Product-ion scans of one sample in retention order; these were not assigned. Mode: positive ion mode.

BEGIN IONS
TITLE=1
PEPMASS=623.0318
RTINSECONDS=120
289.924 4
331.940 7
351.949 5
353.942 4
393.961 13
413.968 9
415.963 10
455.981 12
457.978 5
475.988 18
477.984 30
478.985 4
540.003 76
541.007 8
558.013 29
623.032 100
END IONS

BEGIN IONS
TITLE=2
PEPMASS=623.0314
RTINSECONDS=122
289.925 5
331.938 9
351.947 7
353.943 4
393.960 17
413.969 10
415.964 14
455.980 14
457.977 6
475.986 19
477.983 35
478.984 4
540.003 90
541.005 9
558.013 30
623.032 100
END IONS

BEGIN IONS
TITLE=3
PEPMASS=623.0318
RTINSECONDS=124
289.924 5
331.939 7
351.947 6
353.941 4
393.962 17
413.969 13
415.965 11
455.981 14
457.977 5
475.987 18
477.983 33
478.979 4
540.003 82
541.006 8
558.015 29
623.032 100
END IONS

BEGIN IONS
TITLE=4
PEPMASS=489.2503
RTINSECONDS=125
72.031 7
83.997 9
86.050 26
102.010 9
120.043 5
129.064 11
130.012 7
143.044 4
148.026 22
149.023 9
168.028 4
185.139 5
187.074 6
197.101 22
215.113 100
216.117 18
225.099 7
243.113 33
244.115 4
247.107 27
248.108 5
302.157 11
337.057 7
342.190 6
END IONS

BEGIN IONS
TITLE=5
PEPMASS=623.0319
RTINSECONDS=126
289.926 6
331.939 9
351.947 7
393.961 16
395.957 4
413.969 13
415.964 10
455.980 14
457.975 6
475.989 20
477.984 30
540.003 84
541.006 10
558.014 30
623.032 100
END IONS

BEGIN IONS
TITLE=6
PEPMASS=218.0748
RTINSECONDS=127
90.901 8
98.931 100
110.933 38
111.940 5
112.995 14
116.945 76
121.999 13
124.953 8
128.948 48
132.921 45
134.961 53
142.917 15
142.966 14
146.962 42
150.934 66
151.938 10
152.976 42
155.941 8
160.981 18
161.014 17
164.975 20
168.952 9
170.040 7
171.000 38
173.954 22
174.941 6
176.979 7
177.018 4
178.992 32
179.030 18
180.001 4
189.015 51
192.951 6
194.990 17
196.986 4
207.028 84
END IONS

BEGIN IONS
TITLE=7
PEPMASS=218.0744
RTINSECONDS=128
71.900 4
98.931 100
110.933 27
111.943 9
112.995 15
116.946 61
122.002 25
124.952 5
128.947 44
129.952 4
132.921 26
134.960 44
142.965 17
143.002 7
146.962 41
150.936 61
151.938 6
152.976 35
155.940 10
160.979 26
161.016 19
164.975 36
168.950 13
170.038 8
171.001 40
173.956 21
178.992 21
179.030 12
189.015 44
192.964 5
194.992 5
207.028 76
208.035 6
215.000 10
END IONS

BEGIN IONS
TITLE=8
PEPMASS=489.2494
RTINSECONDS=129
72.031 10
84.033 5
86.050 23
87.992 5
102.011 14
110.028 7
129.025 4
129.065 17
143.048 6
145.022 4
147.041 5
148.026 25
149.029 10
155.053 5
159.060 8
170.085 5
171.048 11
177.018 8
185.062 5
185.135 6
187.080 6
189.058 9
197.102 17
201.098 8
215.113 100
216.116 12
225.101 5
226.095 6
229.096 8
243.111 26
244.117 8
245.093 4
247.106 33
248.110 6
302.089 4
302.155 8
END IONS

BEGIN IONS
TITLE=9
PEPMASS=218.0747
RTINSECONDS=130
69.017 5
71.900 9
90.902 5
98.931 100
104.990 5
110.933 34
111.941 4
112.995 6
116.946 60
122.003 21
124.953 5
128.948 36
132.921 38
132.971 5
134.961 55
142.918 7
142.965 9
143.003 5
146.961 20
150.936 61
152.974 28
155.942 10
160.980 14
161.016 4
164.974 16
168.948 10
171.001 9
173.956 16
176.974 6
178.992 15
179.029 11
189.013 38
192.951 6
194.990 9
196.987 5
207.027 62
END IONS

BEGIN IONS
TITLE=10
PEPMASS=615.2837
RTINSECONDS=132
129.063 27
130.013 5
138.015 5
150.023 13
169.063 5
171.045 5
181.068 4
187.079 5
195.086 4
209.066 8
240.113 15
241.115 5
247.090 100
248.092 16
249.090 5
286.123 4
333.138 4
351.153 12
358.127 6
369.165 22
370.173 8
466.220 6
615.284 36
END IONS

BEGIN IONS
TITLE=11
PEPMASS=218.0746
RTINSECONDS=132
71.900 4
98.931 100
100.899 5
104.991 5
110.934 5
111.944 8
116.945 72
132.921 44
134.959 50
150.934 59
151.937 7
152.973 33
155.942 9
168.949 8
173.954 11
176.978 9
178.969 5
189.015 6
194.991 9
207.030 7
214.997 8
END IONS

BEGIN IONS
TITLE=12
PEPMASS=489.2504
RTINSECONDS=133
72.030 10
83.996 18
86.014 8
86.049 36
102.013 11
110.029 9
120.043 13
129.028 11
129.063 30
130.012 14
134.008 9
136.039 8
148.026 34
149.024 11
159.044 14
168.039 12
170.087 13
171.046 13
187.080 9
189.059 10
197.100 37
198.101 9
199.042 9
215.113 100
216.120 9
226.100 8
240.113 9
243.110 39
244.110 10
245.091 36
246.094 11
247.104 25
319.046 42
335.012 9
387.022 8
487.250 10
END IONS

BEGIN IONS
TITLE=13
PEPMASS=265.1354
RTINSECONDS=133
72.030 33
91.008 55
92.012 5
103.010 7
120.041 100
121.041 10
130.027 31
147.057 11
157.043 20
158.028 12
166.056 9
175.057 48
180.999 5
203.056 15
245.069 5
END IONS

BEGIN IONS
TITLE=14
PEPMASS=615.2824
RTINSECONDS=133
70.012 4
86.049 5
129.064 15
150.023 11
181.067 4
209.064 7
222.101 7
240.111 19
247.090 100
248.092 15
249.088 6
351.157 8
358.130 6
369.162 22
370.172 5
376.146 5
466.223 10
615.285 41
END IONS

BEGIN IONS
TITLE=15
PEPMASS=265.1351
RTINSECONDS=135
70.016 5
72.031 24
84.032 5
86.048 5
91.008 43
103.011 5
110.028 5
120.041 100
120.940 4
121.043 9
129.064 5
130.029 17
132.006 8
140.932 5
144.975 7
147.055 12
157.044 24
158.027 10
162.985 9
166.056 7
167.059 6
175.055 32
176.058 6
181.000 10
185.967 4
203.054 13
END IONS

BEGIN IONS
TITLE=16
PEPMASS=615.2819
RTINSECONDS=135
70.013 8
86.049 5
129.064 17
150.023 10
181.068 6
197.101 5
209.067 14
222.099 7
240.112 13
247.090 100
248.094 10
249.091 6
286.124 6
301.102 5
351.156 14
369.168 15
370.169 5
414.190 6
466.220 5
615.282 29
END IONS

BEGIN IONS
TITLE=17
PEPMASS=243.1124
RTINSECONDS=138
69.019 6
70.014 7
83.997 100
86.049 92
98.930 60
110.028 6
113.071 5
116.945 52
129.026 24
132.063 8
132.960 5
134.958 20
146.962 5
152.975 15
156.992 12
167.058 5
167.954 10
169.099 7
170.086 6
176.952 7
178.943 5
182.978 13
185.966 34
197.104 23
200.990 22
END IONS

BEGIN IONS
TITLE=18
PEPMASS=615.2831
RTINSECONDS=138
70.014 16
84.034 6
86.049 11
101.026 6
126.015 6
129.064 25
136.037 7
143.046 7
148.025 19
150.024 7
168.034 7
171.046 7
171.081 6
181.065 6
183.121 6
186.053 7
187.043 10
189.058 8
195.082 7
197.102 10
203.077 10
213.065 6
228.112 14
240.113 21
244.109 7
247.089 100
248.093 14
276.097 6
301.107 7
301.142 7
351.150 8
358.143 11
369.166 24
370.180 7
463.191 7
615.289 33
END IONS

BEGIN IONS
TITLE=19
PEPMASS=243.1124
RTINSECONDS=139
70.014 7
83.996 100
84.032 6
86.049 94
98.930 55
116.946 32
120.040 7
128.947 5
129.027 31
130.031 6
132.065 5
134.960 35
136.993 5
138.979 6
141.071 5
141.965 6
148.039 6
150.930 8
152.075 7
152.972 24
154.039 8
155.974 6
156.996 13
167.955 16
169.101 6
175.994 6
182.988 5
185.964 14
197.102 25
200.990 23
214.994 7
END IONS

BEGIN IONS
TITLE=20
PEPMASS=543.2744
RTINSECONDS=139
70.013 14
86.049 7
115.046 15
143.082 11
171.079 5
197.101 4
198.097 19
226.095 62
227.100 7
241.060 8
258.088 29
259.073 30
276.100 22
277.103 4
356.133 18
373.161 100
374.164 21
END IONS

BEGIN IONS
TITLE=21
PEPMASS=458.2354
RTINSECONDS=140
70.013 28
72.031 26
83.996 14
84.034 14
86.049 58
102.013 14
120.039 18
129.064 50
136.038 28
143.082 16
155.085 16
173.061 19
187.079 17
189.061 13
197.104 26
201.059 13
203.076 67
215.113 100
217.058 19
217.093 37
229.130 26
231.037 28
235.067 13
240.114 15
243.111 15
245.057 27
245.092 41
246.094 15
258.126 44
276.139 13
316.100 15
360.092 39
361.102 15
373.159 22
416.220 20
431.138 15
END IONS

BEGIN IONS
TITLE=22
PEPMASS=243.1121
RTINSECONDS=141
70.015 6
83.997 91
86.049 100
98.931 32
110.030 5
116.945 21
129.027 10
132.066 10
134.961 6
136.993 4
152.975 5
167.951 4
169.104 4
182.979 5
185.966 7
197.101 15
200.990 9
END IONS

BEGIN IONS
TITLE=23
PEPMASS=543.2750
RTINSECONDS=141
70.014 12
86.048 7
115.045 16
143.082 13
171.082 5
198.097 26
226.095 59
227.097 8
241.060 11
258.089 31
259.074 29
276.100 29
356.134 23
357.137 5
373.161 100
374.164 18
END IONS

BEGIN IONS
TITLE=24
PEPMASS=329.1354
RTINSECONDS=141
103.011 15
104.991 10
110.027 4
120.041 100
121.044 12
123.006 5
136.038 13
149.025 24
154.053 4
165.022 10
214.116 6
END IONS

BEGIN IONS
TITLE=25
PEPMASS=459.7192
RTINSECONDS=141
70.014 21
72.030 60
84.032 27
86.050 58
102.011 24
110.028 22
129.063 41
130.048 16
136.041 31
147.077 33
169.065 17
173.061 18
185.099 23
187.080 44
197.101 20
201.059 30
201.097 19
203.041 37
203.076 46
215.076 36
215.114 30
217.057 21
229.130 17
231.039 69
245.055 42
245.092 39
251.083 28
258.126 52
276.136 40
316.099 33
332.094 17
360.092 100
361.094 35
389.232 30
431.133 72
432.127 19
END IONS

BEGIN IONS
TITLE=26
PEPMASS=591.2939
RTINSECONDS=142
70.014 23
84.033 11
86.049 19
110.030 28
129.064 11
136.041 11
148.025 21
157.064 22
171.048 11
185.063 23
197.103 15
214.092 11
215.115 10
216.074 11
223.130 51
227.148 11
229.093 11
235.068 30
240.073 11
240.112 11
243.111 12
251.125 29
332.131 100
361.192 11
362.129 12
373.166 14
376.182 21
376.683 12
411.720 24
424.713 37
425.207 15
425.719 17
584.279 13
588.299 22
589.281 21
591.295 69
END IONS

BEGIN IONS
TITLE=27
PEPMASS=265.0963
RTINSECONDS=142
70.017 6
72.029 12
83.997 5
91.008 7
93.025 5
103.012 8
116.030 20
120.041 100
121.045 11
130.027 18
132.007 11
133.044 4
144.045 5
146.061 19
157.042 8
157.977 7
158.028 18
166.053 8
175.056 10
180.998 11
192.075 6
203.057 7
241.027 5
END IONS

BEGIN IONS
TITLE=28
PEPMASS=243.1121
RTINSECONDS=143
83.996 100
84.032 7
86.049 86
98.931 36
102.012 5
116.946 17
129.027 15
134.959 13
152.077 4
152.975 13
156.994 4
169.103 6
185.967 10
197.102 24
200.991 8
END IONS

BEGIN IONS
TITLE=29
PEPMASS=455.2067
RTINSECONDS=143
70.014 17
83.997 8
167.050 12
169.103 10
195.051 6
213.061 7
215.114 100
216.119 14
END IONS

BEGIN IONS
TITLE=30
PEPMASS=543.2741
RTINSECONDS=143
70.013 13
83.997 6
86.049 16
102.011 6
115.045 10
129.064 9
130.013 6
136.040 5
143.082 13
148.029 4
175.088 5
187.042 6
198.097 13
203.075 5
213.060 5
215.114 6
226.095 55
227.096 9
241.060 11
245.092 14
258.088 37
259.073 21
260.076 5
276.099 27
277.101 5
332.138 4
356.136 23
373.161 100
374.164 11
END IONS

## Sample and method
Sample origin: Paenibacillus peoriae
Acquired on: impact HD
Preparation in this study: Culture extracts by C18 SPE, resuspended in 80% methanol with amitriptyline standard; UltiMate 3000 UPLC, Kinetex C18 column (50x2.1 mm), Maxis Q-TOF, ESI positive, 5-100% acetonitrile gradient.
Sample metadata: strain: DSM 8320; extract: water; setting: growth temperature 30 C; medium: DSMZ medium 830
Study: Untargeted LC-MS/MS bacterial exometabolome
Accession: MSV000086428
